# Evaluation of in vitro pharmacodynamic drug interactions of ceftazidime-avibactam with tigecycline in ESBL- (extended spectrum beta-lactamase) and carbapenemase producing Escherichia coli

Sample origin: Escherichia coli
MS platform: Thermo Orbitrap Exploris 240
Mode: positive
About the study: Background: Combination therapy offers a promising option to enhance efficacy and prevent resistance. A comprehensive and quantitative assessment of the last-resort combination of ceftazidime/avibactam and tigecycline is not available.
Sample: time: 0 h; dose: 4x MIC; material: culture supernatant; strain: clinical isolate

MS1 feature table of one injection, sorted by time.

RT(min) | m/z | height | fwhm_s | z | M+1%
14.18 | 86.096 | 5.0e6 | 13 | - | -
14.19 | 361.183 | 3.2e6 | 6 | 1 | 14
14.19 | 275.171 | 7.3e5 | 7 | 1 | 13
14.21 | 425.214 | 2.6e6 | 7 | 1 | 18
14.21 | 333.140 | 1.3e6 | 6 | 1 | 13
14.21 | 303.177 | 6.4e5 | 9 | 1 | 20
14.22 | 173.128 | 1.1e6 | 4 | - | -
14.24 | 262.140 | 1.5e6 | 5 | 1 | 10
14.24 | 532.272 | 5.5e5 | 7 | 1 | 28
14.25 | 718.864 | 1.6e6 | 14 | 2 | 73
14.27 | 173.128 | 1.9e6 | 4 | 1 | 8
14.27 | 609.261 | 9.1e5 | 6 | 1 | 28
14.28 | 163.108 | 3.4e6 | 7 | 1 | 7
14.28 | 573.298 | 1.8e6 | 6 | 1 | 26
14.28 | 84.081 | 1.3e6 | 7 | - | -
14.28 | 222.656 | 5.8e5 | 9 | 2 | 19
14.28 | 428.735 | 5.2e5 | 11 | 2 | 49
14.30 | 333.188 | 9.7e5 | 6 | 1 | 13
14.30 | 128.070 | 9.3e5 | 18 | - | -
14.30 | 318.213 | 8.5e5 | 6 | 1 | 17
14.30 | 145.097 | 6.4e5 | 7 | - | -
14.31 | 338.182 | 3.4e6 | 6 | 1 | 16
14.31 | 261.156 | 7.4e5 | 6 | - | -
14.33 | 150.058 | 2.5e6 | 10 | - | -
14.33 | 90.055 | 2.2e6 | 17 | - | -
14.33 | 258.145 | 2.2e6 | 6 | 1 | 15
14.33 | 102.055 | 6.6e5 | 275 | - | -
14.33 | 494.308 | 6.4e5 | 14 | - | -
14.34 | 104.070 | 2.0e6 | 29 | - | -
14.34 | 275.207 | 7.4e5 | 18 | 1 | 17
14.36 | 86.096 | 5.0e6 | 12 | - | -
14.36 | 377.203 | 5.8e5 | 9 | - | -
14.37 | 285.165 | 1.8e6 | 6 | 1 | 11
14.37 | 570.785 | 6.1e5 | 12 | 2 | 77
14.39 | 297.048 | 2.1e6 | 9 | 1 | 10
14.39 | 668.993 | 9.7e5 | 17 | 3 | 107
14.39 | 328.063 | 8.1e5 | 6 | - | -
14.41 | 310.176 | 3.1e6 | 6 | 1 | 17
14.41 | 120.065 | 2.0e6 | 210 | - | -
14.42 | 652.820 | 9.2e5 | 9 | 2 | 54
